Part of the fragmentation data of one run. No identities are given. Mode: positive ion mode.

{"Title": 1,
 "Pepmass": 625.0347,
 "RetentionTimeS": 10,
 "x": [622.0291, 623.0317, 540.0060, 477.9895, 558.0176, 475.9932, 393.9716, 455.9868],
 "abundance": [100, 18, 11, 4, 4, 2, 2, 2]}

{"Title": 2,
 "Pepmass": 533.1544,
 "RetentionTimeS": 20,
 "x": [362.0979, 272.0642, 353.0924, 191.0390, 200.0444, 281.0712, 263.0600, 321.0522, 279.0387, 182.0357, 344.0856, 363.0988, 381.0709, 251.0593, 354.0940, 170.0335, 261.0262, 161.0276, 332.0869, 365.1023, 364.0913, 242.0544],
 "abundance": [100, 46, 42, 37, 28, 26, 23, 13, 13, 11, 11, 8, 8, 7, 5, 5, 4, 4, 4, 4, 4, 3]}

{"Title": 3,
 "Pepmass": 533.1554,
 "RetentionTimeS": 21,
 "x": [362.0970, 191.0400, 353.0918, 272.0658, 200.0448, 263.0598, 344.0859, 281.0720, 279.0388, 321.0491, 363.1010, 182.0324, 381.0676, 354.0946, 332.0873, 261.0257, 251.0563, 242.0581, 322.0583, 364.0968, 323.0797, 161.0297],
 "abundance": [100, 41, 40, 36, 26, 21, 18, 17, 13, 12, 9, 7, 6, 5, 5, 5, 4, 3, 3, 3, 2, 2]}

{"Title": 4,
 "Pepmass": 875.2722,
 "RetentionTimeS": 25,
 "x": [362.0979, 533.1581, 363.1006, 533.6561, 353.0935, 364.0943, 534.1561],
 "abundance": [100, 11, 9, 4, 4, 3, 2]}

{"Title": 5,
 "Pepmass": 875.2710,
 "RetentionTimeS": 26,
 "x": [362.0979, 533.1535, 363.0997, 353.0924, 533.6554, 364.0956],
 "abundance": [100, 15, 11, 9, 9, 5]}

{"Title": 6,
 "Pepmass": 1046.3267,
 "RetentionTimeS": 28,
 "x": [362.0978, 365.1063, 533.1532, 533.6563, 363.1020, 163.0612, 325.1111, 343.1271, 534.1672, 367.1156, 366.1069, 360.1553, 353.0967, 427.0740],
 "abundance": [100, 76, 37, 27, 14, 10, 10, 9, 7, 7, 6, 5, 5, 4]}

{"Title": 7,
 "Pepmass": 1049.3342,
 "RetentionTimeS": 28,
 "x": [362.0965, 365.1057, 533.1542, 533.6611, 363.1046, 366.1127, 534.1583, 367.1113],
 "abundance": [100, 96, 39, 19, 10, 8, 5, 4]}

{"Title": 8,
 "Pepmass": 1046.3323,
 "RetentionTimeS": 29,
 "x": [362.0987, 365.1066, 533.1550, 533.6558, 163.0599, 534.1558, 366.1051, 325.1133, 343.1349],
 "abundance": [100, 77, 34, 15, 13, 7, 5, 5, 4]}

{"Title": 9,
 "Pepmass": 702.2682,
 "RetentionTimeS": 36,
 "x": [365.1051, 362.0976, 163.0591, 353.0936, 325.1140, 145.0504, 366.1101, 272.0685],
 "abundance": [100, 21, 11, 6, 4, 4, 3, 3]}

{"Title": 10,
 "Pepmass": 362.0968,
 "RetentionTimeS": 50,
 "x": [191.0381, 279.0377, 182.0358, 201.0060, 348.0990, 170.0368, 219.0186],
 "abundance": [100, 47, 22, 20, 20, 19, 19]}

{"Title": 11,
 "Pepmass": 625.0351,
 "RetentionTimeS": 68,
 "x": [622.0291, 623.0317, 540.0057, 477.9897, 558.0166, 393.9708, 475.9933, 455.9878, 415.9723],
 "abundance": [100, 18, 12, 5, 4, 3, 2, 2, 2]}

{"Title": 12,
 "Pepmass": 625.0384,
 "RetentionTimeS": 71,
 "x": [622.0291, 623.0316, 540.0055, 558.0163, 477.9908, 393.9709, 455.9865, 475.9941],
 "abundance": [100, 18, 11, 4, 4, 2, 2, 2]}

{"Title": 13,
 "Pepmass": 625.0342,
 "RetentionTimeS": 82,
 "x": [622.0292, 623.0319, 540.0055, 477.9892, 558.0173, 475.9928, 455.9884],
 "abundance": [100, 18, 11, 5, 4, 3, 2]}

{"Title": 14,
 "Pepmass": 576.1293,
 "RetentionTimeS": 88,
 "x": [254.0331, 415.0818, 236.0228, 397.0721, 210.0446, 192.0351, 228.0536, 327.1033, 272.0429, 218.0129, 345.1127, 416.0872, 255.0367, 371.0913, 105.0338, 353.0828, 174.0234, 358.0555, 328.1061, 398.0791, 180.0644, 346.1173],
 "abundance": [100, 84, 42, 40, 32, 27, 27, 27, 20, 20, 18, 15, 11, 11, 8, 8, 7, 7, 7, 6, 6, 6]}

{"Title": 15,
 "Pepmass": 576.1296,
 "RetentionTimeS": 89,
 "x": [254.0341, 415.0818, 236.0229, 397.0698, 327.1024, 192.0320, 210.0455, 272.0440, 218.0124, 228.0527, 345.1128, 416.0855, 398.0736, 371.0900, 105.0348, 255.0411, 174.0249, 353.0748, 237.0270, 224.0277],
 "abundance": [100, 72, 65, 49, 41, 34, 34, 28, 28, 23, 22, 20, 13, 13, 12, 9, 8, 8, 6, 5]}

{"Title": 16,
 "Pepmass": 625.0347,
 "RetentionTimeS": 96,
 "x": [622.0291, 623.0323, 540.0061, 477.9904, 558.0159, 475.9942, 393.9698, 455.9883],
 "abundance": [100, 18, 11, 5, 4, 3, 2, 2]}

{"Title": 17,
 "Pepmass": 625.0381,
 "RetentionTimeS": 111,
 "x": [622.0289, 623.0315, 540.0063, 477.9890, 558.0183, 475.9937, 393.9706, 455.9877],
 "abundance": [100, 17, 12, 4, 4, 3, 2, 2]}

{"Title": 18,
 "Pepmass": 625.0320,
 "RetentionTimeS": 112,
 "x": [622.0289, 623.0319, 540.0062, 477.9885, 558.0153, 475.9937, 393.9713, 455.9880],
 "abundance": [100, 18, 13, 5, 4, 3, 3, 2]}

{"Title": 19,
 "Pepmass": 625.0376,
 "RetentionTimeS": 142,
 "x": [622.0292, 623.0321, 540.0061, 477.9898, 558.0161, 475.9928, 393.9706, 455.9872],
 "abundance": [100, 18, 10, 4, 4, 3, 2, 2]}

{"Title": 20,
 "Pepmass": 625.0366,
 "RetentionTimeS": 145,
 "x": [622.0286, 623.0316, 540.0058, 558.0165, 477.9890, 475.9930, 393.9693, 455.9872],
 "abundance": [100, 18, 12, 5, 5, 2, 2, 2]}

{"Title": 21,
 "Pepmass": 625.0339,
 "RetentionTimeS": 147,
 "x": [622.0289, 623.0314, 540.0067, 477.9894, 558.0165, 393.9703, 475.9938, 455.9879, 415.9730],
 "abundance": [100, 17, 12, 5, 5, 3, 3, 2, 2]}

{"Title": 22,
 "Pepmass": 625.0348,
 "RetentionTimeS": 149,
 "x": [622.0288, 623.0315, 540.0062, 477.9886, 558.0173, 393.9714, 475.9942, 455.9885],
 "abundance": [100, 18, 12, 5, 4, 3, 3, 2]}

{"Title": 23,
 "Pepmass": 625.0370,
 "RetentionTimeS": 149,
 "x": [622.0287, 623.0316, 540.0060, 477.9897, 558.0168, 393.9709, 475.9925, 455.9887],
 "abundance": [100, 17, 13, 5, 4, 3, 3, 2]}

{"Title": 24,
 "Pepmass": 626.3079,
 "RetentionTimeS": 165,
 "x": [623.0317, 624.0333, 541.0090, 622.0279, 559.0186, 478.9901, 540.0013, 477.9879, 456.9880],
 "abundance": [100, 31, 13, 5, 4, 3, 2, 2, 2]}

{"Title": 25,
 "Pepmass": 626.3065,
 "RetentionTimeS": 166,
 "x": [623.0319, 624.0338, 541.0096, 622.0239, 559.0163, 476.9965, 477.9927, 478.9957, 393.9722, 542.0104, 540.0047, 456.9881],
 "abundance": [100, 33, 14, 7, 5, 4, 4, 4, 3, 3, 2, 2]}

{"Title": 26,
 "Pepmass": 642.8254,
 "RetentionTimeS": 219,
 "x": [302.1356, 155.0822, 303.1371, 205.0857, 629.3291, 528.2813, 241.1292],
 "abundance": [100, 27, 20, 10, 10, 9, 6]}

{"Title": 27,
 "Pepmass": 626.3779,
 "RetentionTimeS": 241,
 "x": [623.0327, 624.0331, 541.0084, 622.0313, 559.0201, 478.9910, 129.1030, 475.9875, 477.9947, 540.0006],
 "abundance": [100, 26, 10, 4, 4, 4, 3, 2, 2, 2]}

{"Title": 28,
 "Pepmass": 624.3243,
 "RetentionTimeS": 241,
 "x": [622.0290, 540.0063, 477.9903, 558.0161, 475.9930],
 "abundance": [100, 11, 4, 4, 2]}

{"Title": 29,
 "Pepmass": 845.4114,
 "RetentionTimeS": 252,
 "x": [183.1497, 845.4102, 211.1446, 415.2323, 205.0979, 188.0725, 318.1795, 268.1639, 416.2373, 184.1529, 686.8259, 729.3690, 743.3621, 729.8720, 484.2485, 743.8677, 648.8213, 687.3280, 70.0657, 600.2941, 159.0949, 355.1976],
 "abundance": [100, 86, 68, 55, 25, 23, 20, 17, 16, 15, 12, 11, 11, 9, 9, 9, 8, 7, 7, 7, 7, 7]}

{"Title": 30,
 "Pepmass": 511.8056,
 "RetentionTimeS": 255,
 "x": [233.1283, 136.0758, 185.1649, 405.7286, 261.1224, 239.1521, 86.0977, 70.0662, 235.1470, 402.2153, 419.2393, 434.2423, 406.2309, 437.2519, 263.1385, 451.2675, 275.1504, 213.1608, 499.2614, 295.1624, 72.0822, 186.1666],
 "abundance": [100, 93, 87, 56, 50, 31, 30, 28, 27, 26, 21, 20, 19, 17, 17, 17, 16, 15, 14, 13, 13, 12]}

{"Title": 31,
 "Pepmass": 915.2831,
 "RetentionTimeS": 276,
 "x": [300.1917, 183.1499, 211.1448, 157.1330, 185.1279, 86.0976, 301.1975, 413.2407, 284.1230, 203.1398, 298.2095, 302.1952, 186.1321, 824.4288, 284.1596, 399.2579, 141.1021, 187.1421, 859.4343, 270.1445, 823.9114, 157.0951],
 "abundance": [100, 37, 30, 30, 29, 14, 12, 10, 9, 8, 8, 6, 6, 5, 5, 5, 5, 5, 4, 4, 4, 4]}

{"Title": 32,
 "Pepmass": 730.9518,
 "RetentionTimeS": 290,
 "x": [169.1336, 197.1286, 730.9535, 615.8753, 559.3271, 559.8328, 616.3732, 672.9124, 211.1449, 511.3043, 672.4186, 170.1371, 367.2367, 231.1724, 310.2118, 510.7986, 441.3067, 496.8055, 560.3278, 616.8762, 198.1311, 673.4244],
 "abundance": [100, 64, 46, 36, 32, 25, 23, 21, 21, 19, 18, 17, 17, 16, 14, 14, 12, 11, 10, 10, 9, 9]}

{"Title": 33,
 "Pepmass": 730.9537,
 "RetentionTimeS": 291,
 "x": [169.1336, 197.1295, 615.8676, 730.9537, 616.3693, 559.8297, 170.1373, 510.8040, 231.1712, 559.3273, 672.9111, 310.2125, 211.1437, 70.0666, 672.4115, 511.2997, 388.7421, 86.0995, 441.3098, 673.4139, 601.8702, 367.2293],
 "abundance": [100, 70, 33, 32, 27, 24, 22, 22, 19, 19, 17, 16, 13, 13, 13, 13, 11, 11, 10, 10, 9, 8]}

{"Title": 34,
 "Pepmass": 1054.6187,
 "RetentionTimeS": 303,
 "x": [1054.6208, 647.3398, 292.1291, 136.0761, 441.3073, 227.1757, 421.1732, 518.2973, 199.1799, 258.1085, 390.2422, 428.2121, 648.3439, 619.3448, 534.2576, 956.5452, 231.1702, 405.2131, 843.4655, 211.1451, 939.0385, 519.3007],
 "abundance": [100, 91, 46, 45, 42, 41, 41, 27, 23, 21, 21, 21, 19, 18, 17, 16, 16, 16, 15, 15, 14, 14]}

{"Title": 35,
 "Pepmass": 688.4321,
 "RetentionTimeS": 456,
 "x": [688.4291, 688.9313],
 "abundance": [100, 79]}

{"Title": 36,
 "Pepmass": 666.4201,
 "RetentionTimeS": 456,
 "x": [666.4161, 333.1895, 133.0856, 177.1162],
 "abundance": [100, 2, 2, 1]}

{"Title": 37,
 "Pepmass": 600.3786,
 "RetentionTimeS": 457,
 "x": [600.3778, 133.0857],
 "abundance": [100, 2]}

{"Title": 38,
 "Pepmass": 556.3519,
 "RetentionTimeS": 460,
 "x": [556.3510, 554.3475],
 "abundance": [100, 2]}

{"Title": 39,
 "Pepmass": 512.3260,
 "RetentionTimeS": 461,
 "x": [512.3242, 509.3193],
 "abundance": [100, 5]}

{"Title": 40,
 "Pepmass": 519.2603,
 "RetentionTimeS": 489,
 "x": [519.2631, 363.1764, 307.1132, 251.0467, 364.1730],
 "abundance": [100, 16, 11, 8, 5]}

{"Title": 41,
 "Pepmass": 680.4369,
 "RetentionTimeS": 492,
 "x": [680.4319, 184.0743],
 "abundance": [100, 11]}

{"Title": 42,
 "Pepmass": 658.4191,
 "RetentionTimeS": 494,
 "x": [658.4207],
 "abundance": [100]}

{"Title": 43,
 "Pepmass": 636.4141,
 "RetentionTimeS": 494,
 "x": [636.4049, 519.2667, 567.2717],
 "abundance": [100, 5, 3]}

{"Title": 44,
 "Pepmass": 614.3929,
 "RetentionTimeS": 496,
 "x": [614.3921],
 "abundance": [100]}

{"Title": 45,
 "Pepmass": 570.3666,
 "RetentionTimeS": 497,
 "x": [570.3681],
 "abundance": [100]}

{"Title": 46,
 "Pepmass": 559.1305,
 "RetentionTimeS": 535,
 "x": [559.1317, 559.4220],
 "abundance": [100, 9]}

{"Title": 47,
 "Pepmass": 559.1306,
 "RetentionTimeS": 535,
 "x": [559.1306, 135.0038],
 "abundance": [100, 4]}

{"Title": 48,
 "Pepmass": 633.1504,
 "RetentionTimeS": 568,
 "x": [633.1495, 355.0758],
 "abundance": [100, 5]}

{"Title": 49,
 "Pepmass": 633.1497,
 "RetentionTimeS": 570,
 "x": [633.1494, 223.0634, 357.0743, 301.0608, 299.0626],
 "abundance": [100, 2, 2, 1, 1]}

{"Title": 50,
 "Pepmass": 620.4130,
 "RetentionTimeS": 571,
 "x": [540.0047, 477.9886, 620.4130, 558.0190, 393.9712, 475.9958, 455.9882, 413.9789, 415.9732, 331.9542, 541.0105, 353.9547, 289.9451, 351.9599, 457.9825, 291.9381, 329.9550, 290.9247, 602.0341, 269.9362, 476.9941, 373.9649],
 "abundance": [100, 41, 36, 33, 25, 25, 20, 15, 13, 12, 10, 8, 7, 6, 4, 4, 4, 4, 4, 4, 4, 3]}

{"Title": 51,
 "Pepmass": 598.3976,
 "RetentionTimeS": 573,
 "x": [598.3982, 597.5637],
 "abundance": [100, 4]}

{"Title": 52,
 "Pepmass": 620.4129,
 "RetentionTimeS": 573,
 "x": [540.0068, 477.9889, 558.0156, 455.9872, 393.9709, 475.9980, 415.9738, 331.9520, 351.9604, 541.0094, 413.9772, 289.9451, 353.9542, 457.9824, 620.4121, 559.0189, 391.9709, 287.9483, 395.9656, 291.9378, 333.9518, 311.9430],
 "abundance": [100, 44, 37, 25, 21, 19, 19, 12, 12, 11, 11, 6, 6, 6, 5, 5, 5, 4, 4, 4, 4, 4]}

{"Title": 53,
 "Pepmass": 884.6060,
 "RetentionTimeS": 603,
 "x": [884.6089, 723.5660],
 "abundance": [100, 1]}

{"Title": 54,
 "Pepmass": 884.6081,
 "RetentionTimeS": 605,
 "x": [884.6090],
 "abundance": [100]}

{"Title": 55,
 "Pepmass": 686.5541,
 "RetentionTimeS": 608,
 "x": [250.2535, 506.4954, 251.2547, 268.2623, 668.5444, 238.2516, 488.4811, 236.2437, 256.2615, 264.2725, 507.5003],
 "abundance": [100, 25, 21, 20, 10, 10, 7, 6, 6, 6, 5]}

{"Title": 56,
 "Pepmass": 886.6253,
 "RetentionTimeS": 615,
 "x": [886.6224],
 "abundance": [100]}

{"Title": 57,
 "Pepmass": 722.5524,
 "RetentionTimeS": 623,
 "x": [722.5540, 479.3640],
 "abundance": [100, 3]}

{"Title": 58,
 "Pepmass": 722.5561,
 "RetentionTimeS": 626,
 "x": [722.5558, 493.3499],
 "abundance": [100, 4]}

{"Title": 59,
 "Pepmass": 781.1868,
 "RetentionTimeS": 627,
 "x": [781.1873],
 "abundance": [100]}

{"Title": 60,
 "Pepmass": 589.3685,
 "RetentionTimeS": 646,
 "x": [521.3848, 587.5494, 522.3907, 411.3474, 299.2223, 433.3223, 271.1871, 523.3864],
 "abundance": [100, 43, 26, 16, 7, 6, 6, 6]}

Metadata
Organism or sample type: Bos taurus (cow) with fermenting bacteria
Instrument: maXis
This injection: material: organic milk; extract: ethanol-water (9:1); method: C18 reverse phase, positive ESI, maXis Impact; brand: Horizon
Project: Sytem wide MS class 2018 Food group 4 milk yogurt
